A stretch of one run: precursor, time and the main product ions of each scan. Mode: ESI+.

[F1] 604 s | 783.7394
ions = {482.4238: 8, 495.4351: 12, 496.4437: 20, 509.4565: 56, 510.4598: 100, 523.4722: 32, 524.4749: 71, 537.4858: 41, 538.4916: 93, 566.5229: 23}

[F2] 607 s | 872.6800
ions = {263.2374: 5, 573.4854: 61, 575.4999: 100, 577.5167: 18, 599.5006: 76, 601.5161: 51, 837.7302: 6, 855.7399: 51}

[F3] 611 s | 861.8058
ions = {561.4869: 46, 562.4893: 86, 563.5014: 53, 564.5045: 100, 575.5012: 24, 576.5045: 52, 588.5054: 41, 590.5212: 28, 601.5167: 26, 602.5204: 75}

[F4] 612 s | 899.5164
ions = {263.2387: 4, 599.5023: 75, 600.5062: 73, 601.5175: 100, 602.5209: 94, 603.5330: 13, 604.5353: 14, 864.7481: 6, 881.7557: 17, 882.7597: 55}

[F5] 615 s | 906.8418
ions = {60.0881: 2, 74.0995: 2, 88.1189: 1, 102.1299: 35, 577.5231: 2, 615.5109: 2, 906.8403: 100}

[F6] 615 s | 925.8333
ions = {600.5042: 20, 601.5147: 22, 602.5186: 45, 604.5366: 22, 625.5144: 39, 626.5186: 72, 627.5323: 35, 628.5340: 75, 652.5355: 22, 908.7725: 100}

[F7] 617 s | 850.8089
ions = {549.4855: 31, 550.4896: 89, 551.4931: 93, 575.5014: 23, 576.5049: 79, 577.5090: 100, 578.5204: 40, 579.5238: 45, 604.5364: 21, 605.5389: 29}

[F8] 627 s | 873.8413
ions = {573.4868: 22, 574.4884: 40, 575.5013: 89, 576.5045: 100, 577.5168: 50, 599.4996: 26, 600.5024: 72, 601.5170: 61, 602.5162: 31, 856.7411: 54}

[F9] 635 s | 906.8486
ions = {74.0984: 4, 577.5150: 12, 603.5329: 18, 604.5329: 28, 605.5392: 73, 606.5414: 100, 607.5461: 63, 608.5571: 5, 889.8066: 11}

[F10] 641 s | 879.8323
ions = {576.5045: 8, 577.5114: 29, 578.5189: 67, 579.5235: 100, 580.5275: 82, 581.5378: 11, 582.5420: 8, 604.5351: 32, 605.5389: 69, 606.5428: 63}

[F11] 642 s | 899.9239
ions = {578.5215: 12, 599.5010: 39, 600.5054: 86, 601.5151: 51, 602.5194: 100, 603.5319: 19, 604.5375: 17, 617.5447: 15, 626.5235: 7, 882.7633: 63}

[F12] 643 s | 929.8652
ions = {601.5174: 31, 602.5206: 54, 603.5326: 18, 604.5361: 32, 628.5355: 24, 629.5483: 52, 630.5513: 100, 631.5643: 33, 632.5673: 66, 912.8046: 52}

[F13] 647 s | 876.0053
ions = {575.5020: 47, 576.5067: 100, 577.5218: 35, 578.5193: 73, 601.5182: 32, 602.5187: 91, 603.5309: 11, 604.5305: 11, 858.7656: 17, 872.9796: 4}

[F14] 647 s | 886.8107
ions = {537.5162: 9, 587.5444: 32, 589.5562: 62, 591.5795: 5, 599.4939: 14, 601.5174: 11, 613.5541: 10, 629.5473: 7, 869.7918: 22, 886.8121: 100}

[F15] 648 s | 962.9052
ions = {60.0853: 1, 74.0983: 2, 88.1146: 2, 102.0925: 1, 102.1299: 17, 617.5653: 1, 625.5122: 1, 962.8994: 100}

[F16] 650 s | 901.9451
ions = {600.5054: 5, 601.5170: 50, 602.5201: 100, 603.5333: 28, 604.5351: 52, 884.7747: 19}

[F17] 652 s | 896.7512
ions = {593.5393: 43, 594.5461: 70, 595.5480: 46, 596.5582: 50, 597.4776: 27, 599.5004: 100, 601.5142: 28, 608.5599: 38, 622.5723: 29, 879.7479: 33}

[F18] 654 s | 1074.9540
ions = {521.4539: 6, 523.4720: 10, 545.4498: 6, 547.4694: 7, 549.4869: 11, 573.4864: 9, 575.5012: 6, 577.5190: 9, 801.6927: 21, 1074.9550: 100}

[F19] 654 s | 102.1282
ions = {58.0694: 29, 60.0489: 27, 60.0853: 13, 72.0840: 5, 74.0996: 18, 102.1299: 100}

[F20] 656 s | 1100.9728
ions = {547.4672: 6, 549.4905: 8, 571.4710: 6, 573.4894: 9, 575.4997: 9, 577.5142: 14, 599.5003: 7, 827.7000: 19, 855.7330: 14, 1100.9663: 100}

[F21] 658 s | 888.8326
ions = {589.5530: 100, 591.5681: 84, 601.5145: 23, 603.5333: 10, 615.5679: 8, 617.5905: 5, 871.8051: 20, 888.8275: 95}

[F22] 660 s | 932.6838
ions = {575.5026: 26, 577.5184: 9, 603.5323: 73, 605.5480: 41, 631.5637: 53, 633.5786: 100, 635.5963: 34, 659.5956: 30, 661.6119: 8, 915.8348: 9}

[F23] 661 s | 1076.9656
ions = {521.4534: 9, 523.4692: 35, 547.4703: 20, 549.4872: 16, 551.5016: 12, 575.5040: 17, 577.5171: 9, 803.7054: 9, 1059.9435: 5, 1076.9719: 100}

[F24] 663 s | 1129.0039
ions = {549.4861: 11, 573.4859: 19, 575.5016: 34, 577.5172: 19, 599.5018: 14, 601.5172: 27, 829.7239: 18, 855.7396: 55, 857.7559: 10, 1129.0027: 100}

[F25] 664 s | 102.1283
ions = {57.0738: 1, 58.0695: 30, 60.0489: 30, 60.0855: 13, 72.0839: 6, 74.0993: 20, 102.1298: 100}

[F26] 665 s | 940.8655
ions = {573.4861: 12, 575.5021: 13, 591.5691: 14, 593.5818: 28, 601.5154: 59, 603.5301: 19, 639.5671: 8, 641.5823: 9, 923.8362: 23, 940.8618: 100}

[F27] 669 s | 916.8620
ions = {589.5496: 13, 591.5671: 9, 601.5165: 11, 617.5837: 83, 619.6005: 80, 643.5999: 24, 645.6151: 30, 671.6343: 14, 899.8394: 27, 916.8600: 100}

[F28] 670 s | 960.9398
ions = {575.5023: 12, 577.5173: 27, 603.5315: 65, 605.5474: 24, 631.5638: 26, 633.5797: 27, 659.5944: 28, 661.6088: 100, 687.6255: 31, 943.8646: 12}

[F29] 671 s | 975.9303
ions = {59.0640: 9, 603.5297: 30, 604.5327: 45, 606.5509: 13, 673.6089: 11, 674.6172: 24, 675.6247: 49, 676.6304: 100, 677.6338: 10, 678.6453: 17}

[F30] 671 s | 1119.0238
ions = {537.4852: 9, 549.4897: 5, 563.4991: 11, 577.5130: 11, 591.5295: 5, 603.5472: 4, 819.7369: 6, 845.7550: 11, 960.8945: 15, 1119.0143: 100}

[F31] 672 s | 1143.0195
ions = {575.5035: 7, 577.5153: 6, 587.5040: 8, 589.5164: 6, 601.5198: 8, 603.5318: 6, 613.5181: 5, 843.7409: 10, 869.7567: 29, 1143.0208: 100}

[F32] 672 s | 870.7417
ions = {549.4808: 3, 571.4692: 6, 573.4837: 27, 575.5030: 16, 588.4623: 2, 597.4849: 11, 599.4955: 11, 853.7086: 5, 853.7343: 8, 870.7441: 100}

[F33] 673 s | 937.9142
ions = {578.5189: 36, 579.5206: 54, 607.5546: 54, 608.5574: 50, 635.5885: 62, 636.5914: 100, 637.5997: 95, 638.6016: 76, 663.6159: 59, 664.6187: 68}

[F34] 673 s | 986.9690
ions = {575.5014: 8, 601.5145: 76, 603.5300: 48, 629.5471: 16, 659.5935: 13, 685.6093: 14, 687.6227: 100, 689.6384: 76, 713.6403: 11, 969.8782: 30}

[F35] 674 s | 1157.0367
ions = {575.5010: 25, 577.5167: 37, 601.5162: 62, 603.5315: 35, 605.5469: 5, 855.7357: 4, 857.7544: 43, 883.7697: 41, 1140.0068: 7, 1157.0322: 100}

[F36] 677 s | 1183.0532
ions = {599.4996: 8, 601.5151: 44, 603.5305: 33, 605.5467: 9, 881.7502: 7, 883.7684: 53, 885.7842: 8, 909.7804: 6, 1166.0222: 4, 1183.0460: 100}

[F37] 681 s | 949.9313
ions = {549.4864: 17, 550.4898: 23, 577.5178: 34, 578.5219: 57, 648.5991: 21, 649.6111: 46, 650.6147: 100, 675.6284: 35, 676.6306: 86, 704.6618: 22}

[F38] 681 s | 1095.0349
ions = {676.6368: 10, 677.6399: 15, 754.6818: 9, 810.7592: 11, 812.7921: 24, 814.7907: 16, 838.8047: 21, 840.8127: 14, 868.8438: 17, 1095.0298: 100}

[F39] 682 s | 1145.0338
ions = {575.5048: 4, 577.5164: 17, 589.5161: 11, 591.5400: 7, 601.5140: 8, 603.5320: 4, 615.5333: 14, 857.7516: 4, 871.7721: 21, 1145.0344: 100}

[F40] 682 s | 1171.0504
ions = {577.5162: 9, 589.5158: 6, 591.5316: 5, 601.5159: 10, 603.5336: 10, 615.5325: 21, 617.5513: 4, 871.7701: 18, 897.7900: 20, 1171.0559: 100}

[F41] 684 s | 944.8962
ions = {88.1145: 4, 575.5013: 10, 601.5168: 11, 603.5302: 3, 645.6158: 75, 647.6314: 77, 671.6315: 35, 673.6468: 25, 927.8690: 25, 944.8895: 100}

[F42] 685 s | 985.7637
ions = {600.4912: 20, 601.5136: 30, 602.5145: 35, 604.5272: 20, 606.5426: 20, 658.5878: 21, 685.6122: 51, 686.6094: 100, 687.6215: 22, 688.5999: 62}

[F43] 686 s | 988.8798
ions = {577.5173: 7, 603.5297: 70, 605.5455: 12, 631.5643: 12, 661.6096: 13, 687.6251: 17, 689.6384: 100, 691.6578: 6, 715.6561: 10, 971.8940: 11}

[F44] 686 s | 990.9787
ions = {603.5320: 28, 604.5344: 64, 605.5378: 57, 663.6166: 6, 688.6288: 7, 689.6385: 40, 690.6423: 92, 691.6451: 100, 717.6624: 5, 973.9019: 9}

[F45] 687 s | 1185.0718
ions = {601.5157: 28, 603.5323: 45, 605.5477: 25, 629.5480: 6, 631.5623: 4, 883.7698: 9, 885.7852: 28, 911.8006: 7, 1168.0348: 6, 1185.0664: 100}

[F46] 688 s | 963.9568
ions = {577.5182: 59, 578.5215: 81, 605.5496: 17, 606.5532: 26, 661.6119: 15, 662.6152: 32, 663.6280: 53, 664.6299: 96, 689.6429: 47, 690.6458: 100}

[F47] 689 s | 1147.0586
ions = {565.5189: 4, 577.5172: 20, 591.5317: 18, 603.5339: 9, 605.5509: 6, 617.5473: 4, 847.7701: 7, 873.7869: 16, 1130.0166: 4, 1147.0491: 100}

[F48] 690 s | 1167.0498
ions = {601.5153: 58, 603.5318: 19, 866.8274: 7, 867.7609: 5, 867.8287: 27, 869.8358: 7, 893.8443: 10, 895.8573: 5, 1150.0881: 27, 1167.0466: 100}

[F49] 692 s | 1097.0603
ions = {264.2682: 7, 586.5914: 9, 756.7214: 21, 784.7487: 9, 812.7820: 23, 814.7974: 84, 816.8102: 12, 840.8130: 100, 842.8281: 39, 868.8442: 40}

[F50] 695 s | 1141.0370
ions = {601.5172: 20, 603.5317: 11, 840.8118: 10, 841.8020: 38, 843.8304: 22, 867.8262: 31, 869.8472: 19, 883.7681: 10, 1124.0665: 56, 1141.0332: 100}

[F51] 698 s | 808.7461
ions = {264.2689: 6, 509.4505: 11, 523.4796: 5, 526.4873: 5, 535.4688: 9, 537.4818: 5, 549.4792: 15, 563.4996: 11, 591.5326: 6, 808.7396: 100}

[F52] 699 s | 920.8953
ions = {563.5397: 12, 577.5161: 14, 591.5691: 11, 619.6006: 9, 621.6161: 95, 647.6331: 88, 649.6469: 26, 675.6627: 21, 903.8701: 17, 920.8864: 100}

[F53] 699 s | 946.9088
ions = {575.5010: 5, 577.5157: 6, 589.5538: 5, 603.5333: 10, 647.6313: 100, 649.6474: 15, 673.6472: 34, 675.6622: 21, 929.8837: 12, 946.9023: 68}

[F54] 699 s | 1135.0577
ions = {551.5057: 8, 577.5150: 21, 579.5358: 25, 605.5472: 14, 607.5632: 6, 729.6749: 3, 833.7529: 9, 861.7862: 6, 1118.0306: 4, 1135.0415: 100}

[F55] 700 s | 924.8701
ions = {369.3490: 38, 577.5163: 39, 601.5187: 35, 603.5339: 54, 625.5159: 94, 625.5910: 77, 627.5286: 72, 651.5293: 31, 651.6070: 100, 907.7745: 77}

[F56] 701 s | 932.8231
ions = {577.5195: 13, 603.5334: 43, 604.5445: 9, 605.5482: 37, 631.5639: 38, 632.5710: 18, 633.5786: 100, 635.5873: 9, 659.5899: 10, 675.6270: 11}

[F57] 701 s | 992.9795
ions = {578.5215: 32, 605.5480: 27, 606.5529: 75, 607.5565: 68, 690.6468: 66, 691.6517: 100, 692.6622: 79, 693.6652: 95, 718.6772: 31, 719.6814: 41}

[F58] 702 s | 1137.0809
ions = {262.2519: 4, 264.2692: 4, 600.6079: 6, 782.7345: 12, 852.8136: 6, 854.8302: 56, 856.8462: 30, 880.8459: 43, 882.8651: 24, 1137.0663: 100}

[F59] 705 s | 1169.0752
ions = {601.5162: 12, 603.5291: 43, 867.8277: 12, 868.8413: 18, 869.8422: 61, 871.8662: 10, 895.8609: 24, 897.8868: 5, 1152.0962: 100, 1169.0673: 80}

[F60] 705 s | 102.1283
ions = {58.0695: 30, 60.0493: 34, 60.0852: 15, 72.0845: 5, 74.0998: 23, 102.1299: 100}

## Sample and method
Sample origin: Homo sapiens
This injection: dose: 1 uM; time: 7 days; method: positive ion mode; material: white adipose tissue
Title: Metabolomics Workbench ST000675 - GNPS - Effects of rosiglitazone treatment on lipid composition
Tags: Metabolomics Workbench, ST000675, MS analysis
